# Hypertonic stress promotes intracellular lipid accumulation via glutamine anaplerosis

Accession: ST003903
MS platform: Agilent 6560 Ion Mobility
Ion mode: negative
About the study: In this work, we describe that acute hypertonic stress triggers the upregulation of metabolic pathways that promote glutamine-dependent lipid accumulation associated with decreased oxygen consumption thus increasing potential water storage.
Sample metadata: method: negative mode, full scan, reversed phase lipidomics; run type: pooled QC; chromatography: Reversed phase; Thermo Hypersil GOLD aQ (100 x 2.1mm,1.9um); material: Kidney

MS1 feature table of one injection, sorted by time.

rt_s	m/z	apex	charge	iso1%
255	592.2667	7.8e3	-	-
256	616.3279	1.7e4	1	48
256	993.5947	1.1e4	1	55
256	1025.5627	1.1e4	1	64
258	299.2584	8.0e3	-	-
259	299.2223	1.2e4	-	-
260	528.3072	2.3e4	1	35
261	367.0067	7.9e3	-	-
262	347.2591	1.1e4	-	-
263	438.2988	8.6e3	-	-
263	451.0061	7.8e3	-	-
264	284.2235	8.8e3	-	-
265	1001.5634	2.1e4	1	57
266	504.3098	1.6e4	1	32
266	568.2658	1.6e4	1	35
266	242.9905	8.3e3	-	-
267	514.3381	9.1e3	-	-
268	409.2371	1.3e4	-	-
268	415.2711	1.1e4	-	-
268	466.2940	9.7e3	-	-
272	571.2889	1.8e4	1	38
272	379.0046	8.0e3	-	-
274	269.2123	9.9e3	-	-
274	276.9946	9.0e3	-	-
276	281.0007	1.0e4	-	-
277	488.3225	1.6e4	1	39
277	488.2788	1.4e4	-	-
277	534.3280	1.2e4	-	-
277	559.3747	9.7e3	-	-
278	552.3300	2.5e4	1	37
278	313.2382	8.6e3	-	-
279	355.0142	1.0e4	-	-
283	433.0133	9.5e3	-	-
284	401.0062	9.4e3	-	-
286	417.2107	2.4e4	1	29
286	464.2789	1.4e4	1	28
286	650.4033	1.1e4	1	41
290	449.0153	8.2e3	-	-
290	273.0096	7.9e3	-	-
292	242.9880	8.5e3	-	-
294	488.3590	9.9e3	-	-
294	264.9911	8.0e3	-	-
296	512.3361	1.4e4	-	-
298	997.6256	1.2e4	1	59
299	608.3186	1.7e4	1	36
300	557.3217	1.3e4	-	-
300	174.9559	7.8e3	-	-
302	530.3169	1.5e4	1	37
302	1023.6412	9.5e3	1	65
302	327.2539	8.4e3	-	-
302	680.4136	8.2e3	1	46
303	368.3172	8.2e3	-	-
304	973.6258	1.8e4	1	51
305	617.3656	1.3e4	-	-
305	339.2905	9.8e3	-	-
306	623.3210	2.0e4	1	35
307	535.3056	1.0e4	1	43
308	980.6701	2.5e4	1	47
308	590.3760	1.4e4	-	-
309	641.3779	2.1e4	1	32
309	1100.7752	1.2e4	-	-
309	1030.6846	1.1e4	1	67
310	512.3625	2.0e4	-	-
310	1623.1274	1.0e4	1	89
310	538.3501	9.0e3	-	-
311	583.3349	9.5e3	-	-
311	571.3775	8.3e3	-	-
311	1093.7307	8.2e3	-	-
312	634.3349	1.3e4	1	39
312	1056.7002	8.0e3	1	60
313	423.3843	1.8e4	1	32
315	1013.7289	1.6e4	1	59
317	999.6415	2.0e4	1	59
317	664.4191	1.9e4	1	35
318	971.6816	9.7e3	1	56
318	281.0001	8.4e3	-	-
319	553.3253	9.9e3	-	-
319	369.3011	9.8e3	-	-
319	281.2489	9.4e3	-	-
320	271.2278	1.6e4	-	-
320	546.2818	1.4e4	1	38
320	242.9913	8.9e3	-	-
321	957.5958	2.0e4	1	57
321	264.9952	9.3e3	-	-
321	333.0089	8.0e3	-	-
322	554.3430	9.9e3	1	40
322	557.3022	8.9e3	-	-
322	369.0080	8.4e3	-	-
323	487.3101	1.3e4	-	-
323	413.0152	8.5e3	-	-
325	359.0022	9.0e3	-	-
326	713.3527	1.1e4	1	40
326	537.3278	7.9e3	-	-
326	241.0058	7.9e3	-	-
327	532.3445	9.2e3	-	-
327	690.4356	8.1e3	-	-
328	474.2861	2.2e4	1	22
330	516.3116	1.8e4	1	38
330	959.6457	9.5e3	1	59
330	333.0117	8.5e3	-	-
331	286.9953	8.9e3	-	-
332	543.3411	9.8e3	-	-
333	594.3425	1.7e4	1	27
336	554.3449	2.4e4	1	35
336	917.6362	2.1e4	1	51
336	297.2435	1.6e4	-	-
336	1080.6725	8.7e3	1	57
337	491.3235	1.5e4	-	-
337	694.4299	1.2e4	1	48
337	490.3298	8.2e3	-	-
339	919.6495	8.9e3	1	56
340	600.3858	1.8e4	1	37
340	563.3434	9.6e3	-	-
340	875.5879	8.1e3	-	-
340	453.0146	7.8e3	-	-
342	304.9977	7.8e3	-	-
343	506.2865	8.7e3	-	-
343	943.6490	8.3e3	1	64
344	466.2943	1.6e4	1	38
344	945.6661	1.3e4	1	52
344	1059.7353	8.0e3	-	-
345	580.3617	1.7e4	1	34
346	297.0011	8.7e3	-	-
346	264.9909	8.4e3	-	-
347	319.0030	1.3e4	-	-
347	435.2879	9.6e3	-	-
348	517.3358	9.7e3	-	-
349	547.0251	8.4e3	-	-
350	355.0139	1.0e4	-	-
350	299.0024	9.2e3	-	-
350	254.9877	8.6e3	-	-
350	625.3361	8.1e3	-	-
351	241.0082	1.0e4	-	-
351	520.3850	1.0e4	-	-
352	379.0094	8.6e3	-	-
352	283.0055	8.3e3	-	-
352	521.0223	7.8e3	-	-
353	317.0045	8.9e3	-	-
353	333.0101	8.7e3	-	-
353	244.9971	7.7e3	-	-
354	227.2015	1.3e4	-	-
354	449.3121	1.2e4	-	-
354	335.0057	8.8e3	-	-
354	532.3217	8.2e3	-	-
354	273.0084	8.0e3	-	-
355	623.4158	1.7e4	1	41
355	274.9994	8.1e3	-	-
356	469.0195	9.7e3	-	-
356	359.0037	9.2e3	-	-
356	492.3103	8.8e3	-	-
356	264.9964	8.6e3	-	-
356	229.1961	8.6e3	-	-
356	395.2205	8.1e3	-	-
356	263.0084	8.0e3	-	-
356	393.0057	7.8e3	-	-
358	618.3775	2.0e4	1	38
358	369.0024	1.0e4	-	-
358	570.3684	9.1e3	-	-
358	276.9971	9.1e3	-	-
358	343.0060	8.3e3	-	-
358	523.0210	7.8e3	-	-
359	435.0137	9.2e3	-	-
359	230.9876	8.2e3	-	-
360	353.0047	8.6e3	-	-
360	329.0067	8.3e3	-	-
361	367.0097	7.8e3	-	-
362	264.9913	9.0e3	-	-
363	537.3201	1.8e4	-	-
363	453.3942	1.1e4	-	-
364	994.9369	1.2e4	-	-
364	477.0180	8.7e3	-	-
365	352.1949	7.9e3	-	-
366	475.3277	1.0e4	-	-
366	483.0171	9.3e3	-	-
366	299.2591	9.2e3	-	-
366	337.0089	8.1e3	-	-
367	301.0051	1.0e4	-	-
367	477.3425	9.9e3	-	-
368	457.0163	7.8e3	-	-
368	541.0245	7.7e3	-	-
368	525.0231	7.7e3	-	-
369	286.9995	1.1e4	-	-
369	447.0186	9.3e3	-	-
369	619.0306	8.3e3	-	-
369	375.0077	8.1e3	-	-
369	489.0175	7.8e3	-	-
369	427.0161	7.7e3	-	-
370	241.0095	8.4e3	-	-
370	244.9987	7.8e3	-	-
371	591.0301	8.0e3	-	-
372	413.0131	1.0e4	-	-
372	299.0075	8.8e3	-	-
373	540.3664	2.0e4	1	38
374	381.3374	1.6e4	-	-
374	371.2193	1.2e4	-	-
374	315.0086	8.5e3	-	-
375	636.3500	1.6e4	1	44
375	585.3518	1.2e4	-	-
375	173.0452	8.5e3	-	-
375	518.3247	7.9e3	-	-
376	459.3232	2.0e4	-	-
376	450.2992	1.1e4	-	-
376	596.3612	8.4e3	-	-
378	607.0297	8.3e3	-	-
378	411.0128	8.1e3	-	-
379	549.3638	1.5e4	-	-
381	519.0231	9.3e3	-	-
382	1003.6732	1.5e4	1	66
382	241.0073	9.4e3	-	-
382	452.3147	7.9e3	-	-
384	383.0125	1.1e4	-	-
384	283.0035	7.9e3	-	-
385	1029.6889	1.0e4	1	67
386	534.3567	1.5e4	1	40
386	431.0144	9.8e3	-	-
387	485.3403	1.2e4	-	-
391	291.2332	1.8e4	-	-
391	719.5652	1.7e4	1	45
391	429.2838	7.7e3	-	-
392	692.4514	1.1e4	1	42
392	219.0042	9.0e3	-	-
392	411.0154	8.1e3	-	-
392	254.9950	7.9e3	-	-
393	354.3018	1.2e4	-	-
393	411.3477	1.2e4	-	-
393	295.0034	7.8e3	-	-
394	267.0058	8.5e3	-	-
395	1044.9337	1.1e4	-	-
397	453.0126	8.5e3	-	-
398	329.0024	8.2e3	-	-
398	304.9970	7.8e3	-	-
399	401.0101	1.2e4	-	-
399	273.0101	1.1e4	-	-
399	419.0148	8.8e3	-	-
399	403.0128	8.3e3	-	-
400	286.9999	1.0e4	-	-
401	299.2591	1.2e4	-	-
401	335.0057	8.9e3	-	-
402	231.0043	8.4e3	-	-
403	254.9878	9.7e3	-	-
404	445.3172	1.1e4	-	-
404	264.9912	9.2e3	-	-
404	283.0029	8.3e3	-	-
405	281.0005	1.2e4	-	-
405	305.0068	8.2e3	-	-
406	230.9880	8.8e3	-	-
406	245.0010	7.9e3	-	-
406	491.0200	7.9e3	-	-
407	620.3934	2.3e4	1	38
407	475.0191	8.2e3	-	-
407	347.0077	7.9e3	-	-
408	441.0117	9.1e3	-	-
408	465.0214	8.9e3	-	-
409	263.0011	8.2e3	-	-
410	267.2328	1.2e4	-	-
410	304.9981	8.6e3	-	-
410	279.0034	8.0e3	-	-
413	299.0028	8.1e3	-	-
414	267.0005	8.3e3	-	-
415	220.9849	7.9e3	-	-
418	437.3038	1.5e4	-	-
418	722.4612	8.1e3	1	51
419	421.0110	8.8e3	-	-
420	336.9994	9.2e3	-	-
420	343.0064	8.4e3	-	-
422	297.0013	8.8e3	-	-
423	369.0059	1.1e4	-	-
424	276.9968	1.1e4	-	-
426	580.3983	1.2e4	-	-
428	359.0043	1.0e4	-	-
428	451.0053	9.2e3	-	-
429	379.0087	8.9e3	-	-
429	244.9969	8.5e3	-	-
430	283.0039	8.9e3	-	-
430	387.0107	8.5e3	-	-
430	230.9879	8.3e3	-	-
431	313.0787	1.2e4	-	-
431	242.9885	1.1e4	-	-
431	285.0002	1.0e4	-	-
431	274.9990	9.4e3	-	-
431	263.0032	8.8e3	-	-
431	299.0038	8.0e3	-	-
431	535.0236	7.7e3	-	-
432	479.0207	9.3e3	-	-
432	305.0071	8.6e3	-	-
432	347.0098	8.3e3	-	-
432	327.0031	8.1e3	-	-
433	266.9880	7.9e3	-	-
434	638.5771	9.7e3	-	-
434	511.0228	9.3e3	-	-
435	415.2869	8.5e3	-	-
437	369.0028	1.1e4	-	-
438	394.3327	1.1e4	-	-
438	127.0400	8.7e3	-	-
438	551.4674	8.7e3	-	-
439	173.0454	1.6e4	-	-
439	411.3479	9.8e3	-	-
439	477.3440	8.1e3	-	-
440	603.0311	8.3e3	-	-
440	449.2387	8.1e3	-	-
440	509.4208	8.1e3	-	-
441	293.2486	9.1e3	-	-
441	259.1183	8.7e3	-	-
441	397.3321	8.5e3	-	-
441	409.0121	8.3e3	-	-
442	315.0069	8.9e3	-	-
442	539.0251	8.5e3	-	-
443	304.9988	8.1e3	-	-
444	391.0066	1.1e4	-	-
444	337.0081	9.7e3	-	-
445	667.0357	9.2e3	-	-
445	429.0215	9.1e3	-	-
445	329.0058	8.7e3	-	-
445	219.0042	8.2e3	-	-
446	146.9659	1.5e4	-	-
446	691.6062	1.4e4	1	51
446	158.9769	9.7e3	-	-
446	299.0045	9.6e3	-	-
446	723.0398	9.0e3	-	-
446	347.0078	8.0e3	-	-
447	273.0090	8.5e3	-	-
448	621.0329	9.4e3	-	-
448	235.0008	8.0e3	-	-
449	479.0262	1.0e4	-	-
449	523.0228	9.7e3	-	-
449	296.9978	9.5e3	-	-
449	841.0497	9.2e3	-	-
449	461.0186	8.9e3	-	-
449	425.0150	8.1e3	-	-
450	449.0193	9.9e3	-	-
450	491.2761	9.6e3	-	-
450	671.0367	9.4e3	-	-
450	439.3781	9.0e3	-	-
451	489.2731	1.3e4	-	-
451	431.2280	1.3e4	-	-
451	139.0068	1.2e4	-	-
451	199.0039	1.1e4	-	-
451	469.0199	1.1e4	-	-
451	481.4258	9.9e3	-	-
451	453.0157	9.6e3	-	-
451	275.0008	8.4e3	-	-
451	369.3010	8.1e3	-	-
451	331.1759	7.7e3	-	-
452	265.1479	1.9e4	-	-
452	297.1531	1.7e4	-	-
452	299.2592	1.7e4	-	-
452	788.5444	1.5e4	1	53
452	339.2002	1.5e4	-	-
452	459.2289	1.4e4	-	-
452	551.3799	1.3e4	-	-
452	994.5893	1.3e4	1	75
452	373.1861	1.3e4	-	-
452	345.1551	1.3e4	-	-
452	155.0712	1.3e4	-	-
452	387.2019	1.3e4	-	-
452	287.1169	1.2e4	-	-
452	185.0816	1.1e4	-	-
452	666.5105	1.1e4	1	63
452	111.0452	1.1e4	-	-
452	299.1498	1.0e4	-	-
452	341.1821	1.0e4	-	-
452	413.0127	1.0e4	-	-
452	264.9914	1.0e4	-	-
452	725.0405	1.0e4	-	-
452	317.1600	1.0e4	-	-
452	453.3943	9.9e3	-	-
452	651.0340	9.8e3	-	-
452	403.1969	9.8e3	-	-
452	419.0133	9.7e3	-	-
452	355.2849	9.5e3	-	-
452	737.0420	9.3e3	-	-
452	461.2373	8.9e3	-	-
452	809.0466	8.5e3	-	-
452	359.1704	8.4e3	-	-
452	273.0979	8.4e3	-	-
452	505.2634	8.3e3	-	-
452	315.1808	8.2e3	-	-
452	327.2533	8.0e3	-	-
452	475.2551	7.8e3	-	-
452	129.9758	7.8e3	-	-
452	429.2115	7.7e3	-	-
453	165.0190	2.6e4	-	-
453	329.1601	1.2e4	-	-
453	357.1903	1.1e4	-	-
453	431.0143	1.1e4	-	-
453	231.0873	1.0e4	-	-
453	527.0269	1.0e4	-	-
453	365.0128	9.8e3	-	-
453	415.2326	9.5e3	-	-
453	293.1773	9.4e3	-	-
453	445.2435	9.4e3	-	-
453	751.0435	9.4e3	-	-
453	429.0160	9.3e3	-	-
453	411.0134	9.2e3	-	-
453	555.0250	9.0e3	-	-
453	231.0025	8.9e3	-	-
453	507.0225	8.9e3	-	-
453	371.1701	8.9e3	-	-
453	459.2549	8.3e3	-	-
453	445.2065	8.1e3	-	-
